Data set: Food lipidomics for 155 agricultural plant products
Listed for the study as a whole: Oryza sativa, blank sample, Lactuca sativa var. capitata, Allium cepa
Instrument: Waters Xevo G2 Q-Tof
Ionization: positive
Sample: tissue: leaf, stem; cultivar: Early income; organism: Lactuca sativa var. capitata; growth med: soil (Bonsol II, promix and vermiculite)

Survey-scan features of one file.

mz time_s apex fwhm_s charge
118.086 531 5.2e2 3 -
1065.947 531 4.9e2 2 -
792.752 531 9.1e2 8 1
893.814 531 5.6e2 5 -
782.581 531 5.2e2 9 -
776.749 531 4.4e2 3 -
338.338 531 3.2e2 2 -
1064.930 532 6.2e2 3 -
392.287 532 4.7e2 3 -
618.637 532 3.6e2 2 -
895.539 532 3.5e2 6 -
128.106 532 3.3e2 2 -
878.808 532 7.8e2 3 -
691.627 532 6.9e2 5 -
784.575 532 4.4e2 2 -
1318.382 532 4.1e2 1 -
279.156 532 3.1e2 4 -
392.282 532 4.9e2 4 -
892.533 532 4.2e2 1 -
880.617 532 3.2e2 2 -
872.570 532 1.1e3 13 -
170.126 532 8.6e2 2 -
149.023 532 8.5e2 16 -
715.506 532 7.7e2 7 -
749.621 532 7.4e2 2 -
879.599 532 6.2e2 3 -
818.772 532 4.4e2 2 -
427.373 532 4.3e2 1 -
880.821 532 3.4e2 6 -
838.770 533 8.6e2 4 -
795.714 533 5.6e2 1 -
894.545 533 4.8e2 2 -
1005.847 533 4.0e2 2 -
139.123 533 3.6e2 4 -
832.766 533 6.2e2 4 -
831.769 533 6.2e2 5 -
907.503 533 5.6e2 1 -
396.374 533 4.2e2 2 -
338.346 533 3.2e2 1 -
756.558 533 3.0e2 6 -
851.803 533 7.0e2 2 -
1280.346 533 5.9e2 2 -
964.817 533 4.3e2 3 -
893.793 533 3.0e2 2 -
147.932 534 1.2e3 10 -
832.784 534 7.3e2 4 -
878.784 534 6.5e2 3 -
691.493 534 4.1e2 3 -
546.472 534 3.7e2 2 -
151.122 534 3.7e2 17 -
704.626 534 3.1e2 2 -
871.576 534 1.6e3 15 1
893.540 534 9.1e2 1 -
839.811 534 8.3e2 2 -
169.131 534 7.5e2 6 -
917.842 534 5.2e2 2 -
706.640 534 3.1e2 2 -
617.623 534 1.4e3 4 -
676.704 534 3.9e2 2 -
759.569 534 3.3e2 1 -
690.618 534 9.7e2 2 1
878.827 534 8.3e2 2 -
1279.384 534 5.4e2 3 -
879.621 534 3.3e2 2 -
780.540 534 3.1e2 3 -
944.863 535 4.4e2 2 -
889.519 535 3.0e2 2 -
636.658 535 8.3e2 2 -
918.850 535 7.8e2 3 -
693.619 535 4.2e2 1 -
697.482 535 4.2e2 4 -
919.828 535 3.6e2 2 -
710.483 535 3.2e2 3 -
149.928 535 9.9e2 2 -
872.560 535 6.8e2 1 -
907.521 535 6.5e2 1 -
782.564 535 4.5e2 2 -
716.539 535 3.8e2 2 -
892.531 535 3.4e2 3 -
891.835 535 3.0e2 2 -
545.501 535 1.0e3 2 -
872.610 535 5.8e2 3 -
715.522 535 4.3e2 2 -
617.609 536 1.2e3 2 1
906.847 536 4.8e2 3 -
279.159 536 3.6e2 3 -
338.332 536 3.6e2 2 -
695.461 536 6.2e2 3 1
618.629 536 4.5e2 2 -
890.063 536 7.3e2 4 -
1278.354 536 6.7e2 1 -
894.567 536 5.2e2 2 -
392.301 536 3.5e2 4 -
889.535 536 6.5e2 2 2
169.133 536 5.9e2 2 -
917.850 536 4.0e2 3 -
919.845 537 5.9e2 3 -
673.483 537 3.3e2 2 -
890.028 537 6.2e2 3 1
675.603 537 6.0e2 3 -
882.620 537 4.1e2 2 -
810.791 537 1.1e3 3 1
395.367 537 7.7e2 2 -
904.796 537 6.1e2 3 -
918.828 537 5.0e2 2 -
894.540 537 5.0e2 2 -
171.149 537 4.3e2 2 -
190.955 537 7.7e2 2 -
758.549 537 6.0e2 2 -
943.846 537 4.9e2 2 -
838.800 537 4.6e2 4 -
716.515 537 4.2e2 3 -
917.808 538 6.0e2 3 -
704.645 538 4.7e2 1 -
793.753 538 3.5e2 1 -
890.555 538 7.6e2 1 -
889.558 538 6.3e2 1 -
734.689 538 5.0e2 3 -
713.492 538 4.6e2 9 -
953.864 538 3.6e2 1 -
829.710 538 3.2e2 3 -
838.786 538 7.2e2 3 -
860.795 538 6.0e2 1 -
735.669 538 5.5e2 2 -
392.286 538 3.8e2 2 -
734.675 538 3.6e2 2 -
706.656 538 3.3e2 3 -
535.426 538 3.0e2 2 -
547.522 539 6.9e2 2 -
943.835 539 5.9e2 2 -
818.783 539 5.1e2 2 -
1280.351 539 3.9e2 2 -
129.101 539 3.3e2 6 -
697.469 539 3.3e2 2 -
169.134 539 6.2e2 3 -
929.817 539 5.0e2 2 -
780.555 539 3.4e2 2 -
978.845 539 6.6e2 4 1
952.826 539 5.9e2 5 -
395.363 539 5.8e2 2 -
338.343 539 4.4e2 1 -
714.538 539 3.5e2 2 -
860.774 539 3.3e2 2 -
879.614 539 1.5e3 3 1
944.864 539 9.6e2 3 -
882.627 539 5.9e2 2 -
811.783 539 3.9e2 2 -
792.749 540 1.6e3 4 1
804.754 540 6.6e2 4 -
536.432 540 1.3e3 2 -
188.958 540 8.6e2 6 -
795.700 540 7.6e2 4 -
1367.248 540 5.2e2 2 -
171.152 540 4.4e2 2 -
734.654 540 4.0e2 3 -
673.486 540 3.2e2 2 -
904.826 540 1.0e3 8 -
562.536 540 9.3e2 3 -
396.370 540 8.7e2 1 -
802.767 540 6.3e2 3 -
908.825 540 4.6e2 2 -
207.159 540 3.2e2 2 -
271.240 540 3.1e2 2 -
712.500 540 8.7e2 7 -
818.756 540 6.6e2 3 -
241.196 540 3.9e2 2 -
149.932 541 8.4e2 6 -
929.830 541 8.2e2 2 -
734.675 541 8.1e2 3 1
463.427 541 4.4e2 3 -
781.506 541 4.2e2 2 -
395.370 541 9.5e2 3 -
865.793 541 6.6e2 1 -
893.544 541 6.3e2 2 -
864.781 541 3.6e2 2 -
796.709 541 3.2e2 6 -
688.491 541 6.5e2 4 -
833.789 541 1.1e3 5 -
706.664 541 5.7e2 2 -
734.688 541 5.1e2 2 -
883.618 541 3.4e2 3 -
338.338 541 3.0e2 2 -
285.255 542 4.6e2 3 -
818.781 542 4.2e2 3 -
396.365 542 4.2e2 2 -
121.102 542 3.9e2 2 -
782.586 542 5.2e2 2 -
780.791 542 3.8e2 2 -
819.782 543 6.9e2 2 -
695.456 543 6.0e2 2 -
763.756 543 3.5e2 2 -
714.505 543 1.2e3 7 1
1347.275 543 3.6e2 2 -
183.148 543 3.6e2 6 -
712.477 543 7.6e2 3 1
149.023 543 7.4e2 10 -
966.843 543 5.6e2 3 -
861.786 543 3.9e2 2 -
169.136 543 4.4e2 3 -
279.160 543 3.4e2 4 -
